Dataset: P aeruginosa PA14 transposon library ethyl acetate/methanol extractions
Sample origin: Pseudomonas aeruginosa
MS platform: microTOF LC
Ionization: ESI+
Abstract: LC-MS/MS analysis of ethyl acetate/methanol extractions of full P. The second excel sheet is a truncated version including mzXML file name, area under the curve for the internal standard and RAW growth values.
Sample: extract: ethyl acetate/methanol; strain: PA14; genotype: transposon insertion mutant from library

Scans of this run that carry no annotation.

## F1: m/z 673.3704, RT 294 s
85.0260 <61> | 90.0149 <56> | 99.0416 <53> | 211.1302 <101> | 245.0353 <58> | 313.1298 <60> | 315.1075 <395> | 316.1084 <100> | 317.1282 <72> | 331.1354 <68> | 333.1094 <215> | 357.1955 <202> | 381.2600 <747> | 382.2653 <248> | 383.2905 <64> | 409.1802 <66> | 503.2464 <177> | 504.2643 <58> | 519.2159 <93> | 527.3221 <249> | 528.3129 <65> | 673.3791 <1000>

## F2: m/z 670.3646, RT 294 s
85.0276 <240> | 129.0567 <346> | 171.1353 <296> | 185.0087 <313> | 187.0561 <142> | 201.0061 <226> | 203.0248 <494> | 209.0834 <156> | 211.1313 <148> | 263.0438 <251> | 269.1067 <190> | 305.1191 <212> | 315.1031 <947> | 317.1208 <156> | 333.1310 <201> | 335.1276 <187> | 381.2592 <1000> | 391.1548 <151> | 409.1712 <299> | 503.2516 <447> | 527.3213 <695> | 537.2178 <564>

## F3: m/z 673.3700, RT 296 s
85.0245 <109> | 185.0082 <94> | 203.0251 <112> | 211.1336 <133> | 227.0872 <55> | 263.0482 <65> | 305.1307 <119> | 315.1058 <843> | 316.1094 <187> | 333.1200 <176> | 348.1342 <54> | 357.1990 <79> | 381.2602 <777> | 382.2649 <305> | 391.1743 <61> | 409.1700 <75> | 503.2427 <252> | 504.2477 <79> | 527.3147 <310> | 528.3250 <161> | 537.2117 <136> | 673.3787 <1000>

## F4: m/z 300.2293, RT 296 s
159.0688 <331> | 160.0728 <26> | 168.0787 <46> | 169.0853 <19> | 170.0573 <20> | 172.0757 <147> | 173.0807 <46> | 184.0757 <227> | 185.0826 <99> | 186.0913 <48> | 198.0923 <33> | 298.2174 <609> | 300.2327 <1000>

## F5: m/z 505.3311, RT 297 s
81.0662 <51> | 83.0495 <57> | 85.1009 <51> | 89.0621 <47> | 93.0641 <38> | 95.0857 <45> | 107.0902 <35> | 109.1048 <45> | 111.0710 <73> | 111.1186 <52> | 125.0979 <54> | 129.0424 <57> | 135.1140 <195> | 153.1281 <1000> | 154.1301 <96> | 171.1357 <302> | 235.1687 <64> | 256.0622 <42> | 300.2292 <38> | 302.0875 <42> | 417.1391 <38> | 461.2062 <40>

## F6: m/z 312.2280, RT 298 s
139.0101 <46> | 146.0531 <64> | 159.0680 <815> | 160.0748 <117> | 172.0755 <601> | 173.0835 <130> | 175.0625 <145> | 183.0699 <162> | 184.0776 <197> | 185.0840 <152> | 186.0872 <89> | 187.0996 <57> | 188.0753 <64> | 189.0772 <58> | 196.0708 <53> | 198.0930 <100> | 210.0969 <79> | 212.1039 <66> | 224.1068 <82> | 245.1072 <105> | 310.2188 <518> | 312.2314 <1000>

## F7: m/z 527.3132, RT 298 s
86.0325 <67> | 107.0836 <60> | 154.1460 <72> | 169.0513 <108> | 171.1378 <70> | 187.0538 <142> | 203.0177 <70> | 211.1294 <368> | 226.0894 <72> | 257.9118 <60> | 281.1376 <79> | 301.2351 <55> | 305.1246 <75> | 305.2867 <50> | 317.1381 <82> | 347.1479 <60> | 357.1848 <486> | 358.1888 <178> | 381.2591 <562> | 382.2652 <163> | 427.1841 <58> | 527.3163 <1000>

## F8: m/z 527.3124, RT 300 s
85.0244 <109> | 158.9918 <83> | 173.0130 <97> | 189.0090 <91> | 200.1126 <83> | 207.0149 <120> | 211.1341 <469> | 212.1269 <146> | 259.1414 <86> | 263.0449 <134> | 289.1343 <91> | 300.2289 <114> | 331.1143 <86> | 347.1238 <86> | 355.2103 <89> | 357.1924 <611> | 358.1945 <117> | 373.2248 <86> | 381.2616 <789> | 382.2682 <332> | 436.0561 <100> | 527.3176 <1000>

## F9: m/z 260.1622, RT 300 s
146.0562 <169> | 147.0692 <153> | 158.0480 <38> | 159.0834 <48> | 161.0511 <43> | 175.0644 <606> | 176.0691 <102> | 177.9841 <31> | 186.0499 <31> | 188.0692 <99> | 200.1126 <85> | 212.1083 <34> | 242.1698 <51> | 258.1368 <34> | 260.1649 <1000>

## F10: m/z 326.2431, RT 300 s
88.0184 <45> | 146.0595 <46> | 158.0560 <42> | 159.0694 <165> | 172.0767 <375> | 173.0853 <129> | 177.0414 <45> | 182.0979 <38> | 183.0742 <40> | 184.0763 <116> | 185.0857 <100> | 186.0901 <75> | 190.0269 <63> | 198.0910 <204> | 199.0995 <107> | 200.1088 <51> | 210.0894 <40> | 212.1012 <67> | 224.0921 <46> | 226.2521 <40> | 324.2311 <685> | 326.2467 <1000>

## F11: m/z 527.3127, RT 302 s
85.0184 <54> | 185.0859 <46> | 187.0542 <117> | 211.1269 <584> | 212.1345 <61> | 245.1074 <50> | 250.1800 <49> | 263.1130 <56> | 269.1061 <52> | 285.9993 <59> | 300.2355 <81> | 350.1941 <47> | 357.1879 <305> | 358.1920 <52> | 381.2581 <536> | 382.2606 <166> | 409.1575 <60> | 415.2448 <71> | 430.6682 <63> | 433.2353 <82> | 437.4276 <54> | 527.3167 <1000>

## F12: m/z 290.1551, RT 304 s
105.0551 <32> | 146.0562 <42> | 147.0617 <86> | 175.0599 <367> | 176.0609 <44> | 177.0753 <32> | 185.0131 <31> | 187.0598 <54> | 188.0689 <104> | 189.0735 <36> | 191.0285 <31> | 202.0831 <36> | 203.0266 <36> | 209.0869 <42> | 220.1008 <46> | 221.0664 <38> | 227.0966 <37> | 231.0617 <41> | 245.1069 <51> | 263.1056 <37> | 288.1951 <1000>

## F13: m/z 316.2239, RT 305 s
100.9923 <116> | 124.9909 <89> | 132.0721 <89> | 159.0702 <339> | 162.0497 <194> | 174.0537 <282> | 175.0635 <492> | 185.0492 <86> | 186.0647 <177> | 187.0947 <105> | 188.0717 <234> | 198.0930 <124> | 202.0831 <86> | 203.1119 <99> | 205.0296 <108> | 227.0999 <142> | 245.1105 <247> | 250.9471 <86> | 263.1199 <124> | 296.3346 <191> | 314.2119 <1000> | 316.2259 <984>

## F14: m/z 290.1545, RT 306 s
118.0702 <30> | 129.0496 <36> | 130.0623 <39> | 145.0334 <35> | 147.0611 <47> | 155.0255 <36> | 158.0640 <39> | 160.0816 <39> | 162.0476 <38> | 175.0613 <391> | 176.0674 <94> | 178.1372 <35> | 187.0773 <43> | 188.0666 <218> | 189.0703 <88> | 190.0796 <46> | 194.8903 <33> | 209.1204 <30> | 227.1100 <40> | 245.1025 <83> | 287.1839 <39> | 288.1958 <1000>

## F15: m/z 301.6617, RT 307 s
112.9666 <207> | 145.0488 <155> | 158.0560 <129> | 159.0643 <1000> | 160.0709 <258> | 172.0767 <226> | 173.0833 <432> | 175.0645 <406> | 185.0861 <142> | 186.1021 <174> | 187.0947 <207> | 188.0631 <168> | 195.2019 <232> | 212.2383 <187> | 219.0660 <161> | 245.1048 <129> | 261.0534 <129> | 270.2159 <135> | 299.2110 <432>

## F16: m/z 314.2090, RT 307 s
112.9937 <141> | 120.0244 <162> | 143.0019 <104> | 146.0618 <126> | 158.0640 <83> | 167.0317 <154> | 172.0770 <258> | 173.0106 <91> | 175.0630 <586> | 176.0655 <136> | 183.0786 <91> | 185.0109 <187> | 188.0669 <437> | 189.0763 <134> | 209.0836 <215> | 222.1102 <101> | 227.0929 <242> | 245.1060 <452> | 263.1173 <364> | 296.3314 <311> | 312.2049 <119> | 314.2122 <1000>

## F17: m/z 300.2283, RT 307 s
158.0560 <77> | 159.0669 <807> | 160.0702 <120> | 168.0828 <110> | 172.0777 <234> | 173.0777 <299> | 174.0518 <117> | 175.0624 <95> | 184.0734 <325> | 185.0842 <325> | 186.0955 <215> | 187.0947 <84> | 198.0889 <84> | 199.0230 <113> | 212.1083 <77> | 219.0052 <91> | 228.1448 <113> | 244.1179 <113> | 272.2314 <128> | 298.2159 <1000>

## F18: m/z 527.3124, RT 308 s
169.0487 <112> | 185.0860 <65> | 201.0061 <55> | 203.0900 <48> | 211.1305 <516> | 212.1377 <64> | 228.0911 <45> | 229.1470 <45> | 299.1158 <82> | 311.1162 <50> | 317.1396 <47> | 329.1568 <47> | 339.6822 <45> | 357.1864 <622> | 358.1918 <161> | 359.1812 <64> | 381.2598 <731> | 382.2626 <162> | 397.2332 <45> | 415.2399 <142> | 524.3073 <45> | 527.3177 <1000>

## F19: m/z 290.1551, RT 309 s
70.9926 <53> | 116.9852 <40> | 134.9961 <47> | 146.0623 <59> | 149.0992 <45> | 161.0591 <44> | 162.9901 <43> | 167.0685 <32> | 175.0594 <532> | 177.0074 <39> | 183.1055 <36> | 186.0569 <43> | 187.0597 <45> | 188.0645 <139> | 221.1092 <37> | 227.1003 <57> | 227.9810 <44> | 245.1082 <71> | 263.1132 <53> | 287.1864 <43> | 288.1963 <1000>

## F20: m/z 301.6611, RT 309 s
85.0302 <134> | 147.0670 <99> | 150.0268 <214> | 159.0657 <1000> | 172.0728 <209> | 173.0725 <189> | 175.0563 <204> | 188.0724 <204> | 191.9736 <134> | 200.0764 <104> | 202.0830 <119> | 215.1172 <139> | 227.0484 <124> | 289.1124 <104> | 299.2181 <174>

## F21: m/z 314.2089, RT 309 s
118.0631 <133> | 123.0529 <119> | 133.0480 <123> | 146.0623 <143> | 158.0559 <130> | 167.0019 <119> | 171.0292 <167> | 172.0309 <143> | 175.0641 <293> | 183.0020 <133> | 188.0708 <536> | 199.0684 <232> | 203.0874 <263> | 209.0838 <160> | 221.0425 <119> | 222.1005 <160> | 227.0930 <181> | 245.1051 <976> | 263.1113 <628> | 296.3242 <293> | 312.2259 <386> | 314.2126 <1000>

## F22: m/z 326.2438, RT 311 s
159.0673 <138> | 160.0744 <79> | 172.0750 <366> | 173.0789 <122> | 183.0735 <29> | 184.0757 <135> | 185.0810 <61> | 186.0897 <36> | 198.0925 <200> | 199.0970 <45> | 210.0917 <20> | 211.0987 <41> | 212.1066 <21> | 224.1065 <30> | 226.1190 <34> | 324.2310 <561> | 326.2469 <1000>

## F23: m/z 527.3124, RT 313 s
85.0258 <53> | 134.9960 <77> | 169.0509 <56> | 185.0078 <40> | 211.1288 <406> | 212.1359 <94> | 240.0909 <49> | 246.1334 <53> | 263.1213 <41> | 280.1226 <37> | 296.1121 <44> | 299.1361 <58> | 305.1189 <46> | 311.1947 <56> | 323.1591 <37> | 325.2249 <59> | 357.1884 <665> | 358.1833 <125> | 381.2580 <751> | 382.2635 <130> | 397.2164 <66> | 527.3201 <1000>

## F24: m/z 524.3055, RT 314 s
98.9718 <117> | 135.1145 <134> | 136.1241 <117> | 169.0426 <109> | 173.0104 <134> | 185.0032 <142> | 187.0509 <198> | 196.0842 <150> | 202.0013 <121> | 203.0217 <130> | 209.0833 <166> | 211.1283 <551> | 221.1040 <130> | 231.0904 <117> | 245.0392 <170> | 249.0923 <121> | 301.1349 <121> | 302.1866 <142> | 357.1860 <696> | 372.2643 <150> | 381.2618 <1000> | 415.2267 <150>

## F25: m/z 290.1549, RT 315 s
120.0452 <37> | 146.0560 <41> | 147.0687 <95> | 157.0157 <34> | 171.0291 <33> | 175.0649 <251> | 176.0661 <41> | 183.0675 <32> | 185.0512 <32> | 186.0794 <33> | 187.0557 <30> | 188.0679 <131> | 189.0745 <44> | 197.0762 <47> | 203.0935 <34> | 204.0812 <43> | 205.0897 <38> | 227.0867 <55> | 245.1029 <69> | 288.1958 <1000>

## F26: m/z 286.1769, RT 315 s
118.0700 <71> | 140.0413 <51> | 142.0549 <49> | 146.0579 <102> | 147.0634 <99> | 159.0736 <43> | 162.0510 <49> | 169.1089 <43> | 174.0529 <160> | 175.0655 <479> | 176.0672 <119> | 186.0548 <614> | 188.0690 <97> | 189.0701 <94> | 199.0880 <46> | 200.0647 <49> | 200.1304 <69> | 201.0762 <96> | 202.0861 <193> | 216.0944 <74> | 277.1222 <61> | 286.1782 <1000>

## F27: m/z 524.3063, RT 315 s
120.0242 <128> | 153.0081 <101> | 170.9957 <107> | 171.1291 <196> | 187.0564 <116> | 202.0194 <147> | 203.0263 <110> | 207.0147 <107> | 211.1289 <789> | 219.0144 <147> | 221.0377 <168> | 245.1029 <211> | 271.1174 <135> | 305.1232 <144> | 326.2833 <147> | 329.1279 <119> | 355.2072 <119> | 357.1896 <590> | 381.2611 <1000> | 415.2311 <162> | 433.2509 <202> | 470.9201 <128>

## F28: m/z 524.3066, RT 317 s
85.0244 <213> | 153.1256 <359> | 169.0491 <154> | 171.1402 <281> | 182.9958 <163> | 203.0948 <182> | 211.1305 <388> | 227.0966 <213> | 245.0351 <295> | 263.0433 <203> | 263.1151 <267> | 287.1171 <204> | 299.1141 <139> | 305.1238 <189> | 317.1219 <147> | 331.1420 <246> | 357.1892 <1000> | 358.1927 <140> | 381.2584 <874> | 391.1699 <163> | 409.1787 <210> | 433.2456 <222>

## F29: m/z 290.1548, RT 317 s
85.0303 <59> | 110.9702 <63> | 128.9844 <68> | 145.0872 <66> | 147.0670 <51> | 175.0625 <192> | 185.0545 <78> | 188.0715 <347> | 190.0708 <57> | 193.0408 <55> | 203.0900 <313> | 209.0807 <184> | 221.1098 <55> | 230.0164 <51> | 233.1008 <74> | 245.1061 <226> | 263.1126 <148> | 264.1418 <70> | 271.1178 <74> | 272.7575 <70> | 287.1758 <49> | 288.1965 <1000>

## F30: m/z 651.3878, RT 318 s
85.0273 <98> | 97.0661 <126> | 111.0441 <87> | 135.1128 <140> | 147.0670 <105> | 148.0581 <154> | 150.0581 <84> | 153.1262 <479> | 157.0479 <77> | 169.0428 <126> | 171.0626 <192> | 171.1376 <1000> | 189.0002 <154> | 189.1580 <94> | 211.0884 <66> | 213.0749 <87> | 239.0750 <80> | 386.0161 <119> | 480.1781 <98> | 539.1080 <105> | 648.2027 <84>

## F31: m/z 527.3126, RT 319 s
85.0279 <51> | 98.9656 <70> | 140.9859 <62> | 161.0106 <52> | 169.0428 <90> | 185.0081 <90> | 191.0210 <60> | 209.0835 <59> | 211.1312 <395> | 212.1230 <77> | 228.0870 <46> | 245.1048 <52> | 281.1266 <104> | 287.1218 <54> | 289.0909 <54> | 296.1344 <52> | 331.1408 <47> | 357.1863 <449> | 381.2583 <1000> | 382.2629 <188> | 415.2365 <69> | 527.3188 <877>

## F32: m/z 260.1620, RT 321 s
133.0501 <109> | 146.0561 <244> | 147.0609 <310> | 174.0769 <147> | 175.0610 <1000> | 176.0673 <205> | 177.0618 <74> | 178.9291 <78> | 186.0647 <81> | 188.0707 <349> | 189.1315 <81> | 202.0328 <50> | 228.1735 <136> | 234.9436 <109> | 248.9416 <112> | 258.1457 <163>

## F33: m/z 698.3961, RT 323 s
85.0243 <205> | 98.9718 <148> | 157.0476 <129> | 171.0654 <137> | 181.1543 <245> | 185.0099 <213> | 201.0059 <162> | 203.0224 <121> | 245.0333 <377> | 275.1096 <151> | 313.6755 <132> | 315.1040 <897> | 333.1275 <256> | 349.0854 <119> | 357.1760 <156> | 391.1655 <377> | 409.2889 <1000> | 503.2459 <321> | 531.2775 <178> | 537.2139 <234> | 555.3550 <366> | 589.3358 <164>

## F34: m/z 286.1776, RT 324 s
129.0638 <65> | 146.0559 <124> | 159.0751 <51> | 175.0638 <312> | 184.0726 <73> | 186.0514 <564> | 187.0508 <75> | 188.0661 <129> | 198.0886 <62> | 200.0714 <156> | 201.0872 <91> | 202.0827 <75> | 212.0986 <91> | 213.0745 <75> | 250.1597 <59> | 284.2044 <75> | 286.1793 <1000>

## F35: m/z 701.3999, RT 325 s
85.0274 <191> | 143.0134 <186> | 169.0505 <409> | 179.1418 <160> | 211.1243 <170> | 263.0336 <197> | 315.1064 <787> | 316.1045 <277> | 331.1478 <207> | 333.1154 <319> | 341.1394 <170> | 342.7188 <165> | 357.1761 <186> | 362.1623 <160> | 406.7619 <186> | 409.2867 <409> | 415.1608 <181> | 443.2314 <170> | 451.0894 <181> | 503.2487 <574> | 517.9470 <165> | 555.3427 <1000>

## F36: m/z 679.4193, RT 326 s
83.0816 <154> | 85.0241 <98> | 111.0468 <98> | 123.1162 <108> | 135.1142 <222> | 147.0665 <167> | 153.0472 <183> | 153.1258 <572> | 163.0384 <121> | 163.1468 <278> | 171.0620 <212> | 171.1347 <418> | 181.1595 <1000> | 183.0704 <124> | 199.1658 <604> | 229.1078 <101> | 239.0888 <320> | 272.0307 <101> | 275.1114 <134> | 293.1227 <199> | 326.2365 <111> | 373.1495 <111>

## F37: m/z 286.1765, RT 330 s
104.0449 <197> | 130.0580 <164> | 131.0558 <151> | 146.0638 <276> | 147.0516 <191> | 148.0814 <171> | 159.0693 <342> | 175.0606 <955> | 176.0708 <237> | 186.0562 <1000> | 188.0708 <355> | 189.0703 <132> | 198.0889 <158> | 199.0652 <211> | 200.1035 <184> | 202.0913 <125> | 258.1880 <184> | 269.9121 <211> | 273.0945 <204>

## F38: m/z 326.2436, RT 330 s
120.0244 <84> | 123.0106 <76> | 159.0696 <150> | 160.0657 <73> | 161.0106 <102> | 162.0394 <71> | 172.0737 <228> | 184.0739 <352> | 185.0808 <231> | 186.0847 <73> | 190.0268 <87> | 191.0563 <76> | 203.0950 <87> | 213.1214 <155> | 221.1043 <84> | 227.0389 <92> | 231.9442 <84> | 245.0948 <108> | 253.1024 <92> | 262.1565 <79> | 271.1184 <105> | 326.2450 <1000>

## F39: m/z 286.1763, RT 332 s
86.0976 <116> | 120.0875 <88> | 146.0564 <69> | 148.0662 <138> | 158.0723 <116> | 159.0515 <61> | 160.0418 <91> | 164.0827 <97> | 175.0629 <207> | 176.0677 <88> | 182.0552 <72> | 186.0550 <1000> | 187.0506 <229> | 188.0684 <229> | 189.0750 <61> | 200.0782 <86> | 201.0761 <122> | 202.0829 <166> | 203.0905 <135> | 214.1186 <66> | 270.1117 <86> | 286.1797 <652>

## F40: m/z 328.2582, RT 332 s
97.0663 <61> | 99.9766 <68> | 129.0715 <61> | 159.0689 <314> | 167.0023 <81> | 172.0608 <116> | 173.0780 <63> | 174.0857 <73> | 181.0417 <68> | 184.0769 <162> | 185.0865 <61> | 190.0360 <68> | 203.0817 <99> | 207.9978 <66> | 211.0517 <71> | 213.0846 <76> | 227.0874 <111> | 253.1131 <109> | 263.0821 <68> | 289.1240 <78> | 326.2467 <294> | 328.2626 <1000>

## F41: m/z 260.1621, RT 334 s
92.0584 <178> | 133.0482 <141> | 146.0611 <225> | 147.0671 <178> | 153.1267 <105> | 159.0701 <183> | 162.0557 <131> | 175.0603 <1000> | 176.0710 <168> | 185.0428 <152> | 186.0529 <278> | 188.0676 <209> | 189.0879 <173> | 190.1193 <183> | 242.1699 <110> | 245.1049 <147> | 258.1369 <110>

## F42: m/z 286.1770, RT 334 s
84.9598 <91> | 110.0723 <87> | 131.0705 <125> | 134.0573 <91> | 147.0671 <220> | 149.0760 <129> | 175.0620 <686> | 176.0648 <144> | 180.0651 <140> | 186.0560 <947> | 187.0561 <136> | 188.0730 <371> | 199.0951 <99> | 201.0877 <114> | 202.0832 <220> | 210.0895 <106> | 214.1041 <87> | 216.0721 <80> | 240.1802 <83> | 252.8694 <80> | 256.1641 <140> | 286.1805 <1000>

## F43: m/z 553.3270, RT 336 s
165.0062 <54> | 169.0436 <73> | 177.0096 <82> | 187.0569 <68> | 203.0196 <57> | 211.1304 <675> | 212.1333 <94> | 221.0303 <96> | 239.1660 <55> | 245.0285 <163> | 254.1134 <68> | 263.0396 <100> | 313.1346 <65> | 357.1873 <633> | 358.1940 <112> | 381.2590 <55> | 385.2283 <54> | 407.2719 <630> | 408.2846 <134> | 409.2946 <148> | 441.2568 <57> | 553.3312 <1000>

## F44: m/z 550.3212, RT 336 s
85.0279 <243> | 129.0555 <220> | 153.1280 <220> | 169.0461 <321> | 177.0073 <239> | 187.0571 <385> | 203.0242 <289> | 211.1314 <807> | 221.0415 <239> | 235.0999 <220> | 241.1093 <174> | 245.0326 <266> | 263.0421 <271> | 271.1246 <248> | 289.1403 <188> | 305.1257 <353> | 317.1315 <211> | 331.1398 <216> | 357.1875 <816> | 373.1505 <188> | 391.1589 <280> | 407.2763 <1000>

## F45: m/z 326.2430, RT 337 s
98.9718 <128> | 159.0654 <292> | 168.0826 <86> | 171.0208 <115> | 172.0723 <108> | 184.0749 <226> | 185.0830 <265> | 203.0351 <152> | 203.0874 <187> | 208.0523 <93> | 214.1180 <86> | 221.0584 <96> | 227.0956 <162> | 245.1063 <140> | 253.1064 <162> | 263.1245 <123> | 263.2514 <101> | 271.1212 <197> | 287.1142 <88> | 299.0701 <98> | 311.1048 <111> | 326.2465 <1000>

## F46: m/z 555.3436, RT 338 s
85.0280 <65> | 129.0495 <70> | 169.0510 <77> | 211.1317 <516> | 237.1261 <65> | 239.1540 <309> | 245.0385 <70> | 287.1461 <72> | 295.1480 <65> | 321.0773 <65> | 357.1897 <354> | 358.2053 <77> | 359.1977 <67> | 367.2025 <81> | 383.1870 <67> | 385.2370 <130> | 407.2717 <137> | 408.2744 <105> | 409.2929 <349> | 410.2864 <109> | 553.3282 <421> | 555.3489 <1000>

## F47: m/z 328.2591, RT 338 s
92.9841 <91> | 98.9719 <89> | 110.9769 <195> | 159.0687 <69> | 171.0376 <69> | 181.0499 <76> | 184.0789 <140> | 190.0243 <81> | 199.0589 <71> | 200.0224 <104> | 201.1056 <71> | 203.0933 <132> | 211.1262 <112> | 227.0928 <69> | 229.1278 <69> | 235.0805 <69> | 237.1079 <135> | 245.1010 <239> | 255.1189 <132> | 263.1110 <223> | 273.1390 <81> | 328.2602 <1000>

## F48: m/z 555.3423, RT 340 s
85.0245 <80> | 185.0083 <132> | 187.0651 <129> | 203.0177 <80> | 211.1288 <692> | 229.1411 <127> | 239.1624 <287> | 245.0752 <85> | 263.0452 <85> | 295.0280 <89> | 311.2854 <85> | 357.1889 <482> | 358.1904 <111> | 368.4504 <78> | 385.2096 <216> | 409.2963 <604> | 410.2980 <101> | 437.2021 <96> | 441.6649 <82> | 444.3078 <78> | 553.3442 <120> | 555.3461 <1000>

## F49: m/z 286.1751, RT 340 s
104.9050 <96> | 131.0487 <110> | 145.0643 <93> | 146.0591 <110> | 146.9977 <96> | 158.0562 <120> | 161.0513 <120> | 172.0701 <100> | 173.0779 <90> | 174.0520 <213> | 175.0611 <1000> | 176.0719 <90> | 183.0714 <73> | 184.0731 <96> | 186.0551 <694> | 187.0594 <253> | 189.0618 <120> | 198.0982 <136> | 200.0678 <366> | 201.0788 <282> | 240.1804 <100> | 284.1704 <110>

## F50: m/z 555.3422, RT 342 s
169.0429 <158> | 187.0577 <170> | 188.0551 <126> | 211.1327 <313> | 212.1414 <74> | 213.8200 <64> | 229.1474 <62> | 239.1639 <218> | 263.0554 <60> | 273.1368 <76> | 313.1323 <66> | 357.1868 <323> | 358.1892 <94> | 385.2150 <261> | 391.2815 <66> | 408.2691 <70> | 409.2935 <511> | 410.2885 <160> | 411.1592 <60> | 411.2884 <100> | 553.3242 <76> | 555.3482 <1000>

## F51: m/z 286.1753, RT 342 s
146.0563 <113> | 147.0671 <127> | 158.1042 <87> | 159.0594 <116> | 174.0584 <207> | 175.0621 <1000> | 176.0649 <80> | 186.0540 <964> | 187.0617 <215> | 187.9240 <73> | 188.0596 <142> | 189.0792 <80> | 200.0708 <135> | 204.0907 <87> | 214.0811 <109> | 216.1190 <73> | 284.2088 <142> | 284.3315 <73>

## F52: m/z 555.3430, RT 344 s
81.0690 <69> | 169.0599 <60> | 170.0471 <60> | 211.1326 <216> | 212.1324 <67> | 239.1738 <166> | 240.1577 <91> | 266.1450 <54> | 270.1950 <48> | 347.0288 <60> | 357.1844 <578> | 358.1927 <73> | 371.2816 <56> | 383.2534 <48> | 385.2150 <235> | 409.2897 <312> | 410.2881 <141> | 412.2971 <67> | 437.2148 <52> | 520.4906 <60> | 553.3325 <48> | 555.3466 <1000>

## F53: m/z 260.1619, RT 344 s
147.0650 <221> | 175.0630 <459> | 184.0470 <115> | 186.0564 <101> | 188.0673 <120> | 189.0791 <76> | 256.1334 <76> | 258.1573 <73> | 260.1657 <1000>

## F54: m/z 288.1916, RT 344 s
133.0408 <73> | 146.0562 <94> | 147.0646 <100> | 175.0643 <213> | 176.0727 <81> | 186.0547 <524> | 187.0598 <134> | 188.0685 <161> | 190.0796 <63> | 195.0861 <50> | 200.0675 <48> | 216.1001 <40> | 244.9452 <50> | 260.1993 <56> | 268.1975 <44> | 285.2025 <56> | 286.1796 <1000> | 288.1959 <748>

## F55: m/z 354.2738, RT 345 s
137.1301 <38> | 148.9748 <54> | 159.0621 <98> | 172.0725 <291> | 186.0065 <44> | 186.0847 <213> | 189.0090 <44> | 284.2238 <42> | 285.1595 <56> | 290.8928 <50> | 313.2224 <48> | 352.2645 <88> | 354.2769 <1000>

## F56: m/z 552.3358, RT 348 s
111.1112 <141> | 142.9987 <163> | 147.0670 <145> | 171.1376 <186> | 181.1585 <228> | 185.0167 <152> | 203.0283 <236> | 211.1302 <259> | 239.1608 <304> | 245.0371 <171> | 245.1187 <163> | 263.0485 <247> | 298.1671 <145> | 315.0977 <148> | 346.1624 <247> | 357.1910 <989> | 385.2140 <616> | 391.1680 <186> | 409.1643 <179> | 409.2971 <1000> | 443.2660 <182> | 461.2727 <403>

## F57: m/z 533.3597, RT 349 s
97.0928 <57> | 107.0845 <52> | 111.0808 <45> | 121.0999 <55> | 135.1128 <280> | 136.1221 <39> | 153.1264 <1000> | 154.1300 <171> | 163.1493 <444> | 164.1506 <57> | 171.1366 <674> | 172.1383 <45> | 181.1572 <697> | 182.1643 <89> | 183.1659 <35> | 199.1684 <446> | 200.1717 <54> | 217.1790 <34>

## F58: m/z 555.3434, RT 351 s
128.0379 <50> | 167.0020 <44> | 177.0075 <36> | 188.0550 <43> | 203.0993 <35> | 211.1297 <332> | 212.1269 <80> | 213.1121 <39> | 229.1407 <61> | 239.1598 <117> | 245.1647 <39> | 313.1285 <36> | 357.1841 <305> | 358.1743 <44> | 385.2203 <116> | 409.2895 <462> | 410.2961 <71> | 411.2974 <42> | 425.2494 <98> | 443.2734 <47> | 553.3495 <50> | 555.3480 <1000>

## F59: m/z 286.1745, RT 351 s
116.9853 <172> | 146.0562 <188> | 167.0350 <161> | 170.0637 <194> | 172.0729 <113> | 174.0558 <177> | 175.0607 <629> | 184.0643 <188> | 186.0507 <1000> | 187.0806 <156> | 188.0721 <194> | 190.1587 <129> | 198.0890 <140> | 200.0736 <167> | 202.0892 <177> | 203.0902 <134>

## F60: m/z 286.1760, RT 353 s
119.0697 <59> | 146.0563 <220> | 158.0641 <59> | 159.0674 <59> | 161.0755 <70> | 175.0624 <251> | 176.0552 <129> | 177.0670 <101> | 186.0557 <339> | 187.0649 <70> | 188.0726 <111> | 189.0749 <70> | 196.0757 <67> | 198.0981 <70> | 199.0952 <72> | 201.0738 <140> | 202.0896 <127> | 209.0561 <78> | 245.0452 <88> | 248.1079 <54> | 284.1703 <57> | 286.1788 <1000>

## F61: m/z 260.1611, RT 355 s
132.0428 <64> | 146.0599 <38> | 147.0671 <49> | 158.0480 <58> | 160.0738 <49> | 172.0706 <55> | 175.0624 <350> | 176.0616 <132> | 186.0546 <167> | 188.0636 <56> | 258.1573 <41> | 260.1623 <1000>

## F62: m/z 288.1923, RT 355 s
146.0584 <112> | 147.0623 <394> | 148.0814 <103> | 173.0861 <106> | 175.0596 <746> | 176.0732 <61> | 186.0560 <532> | 187.0586 <221> | 188.0755 <131> | 199.1220 <83> | 200.0702 <99> | 202.0723 <64> | 214.1183 <93> | 249.0122 <138> | 251.0683 <93> | 258.1368 <64> | 286.1756 <1000>

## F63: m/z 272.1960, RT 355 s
159.0666 <465> | 159.1236 <66> | 162.0557 <95> | 168.0746 <58> | 172.0711 <249> | 183.0625 <110> | 184.0730 <101> | 185.0826 <116> | 199.0591 <75> | 270.1856 <347> | 272.1983 <1000>
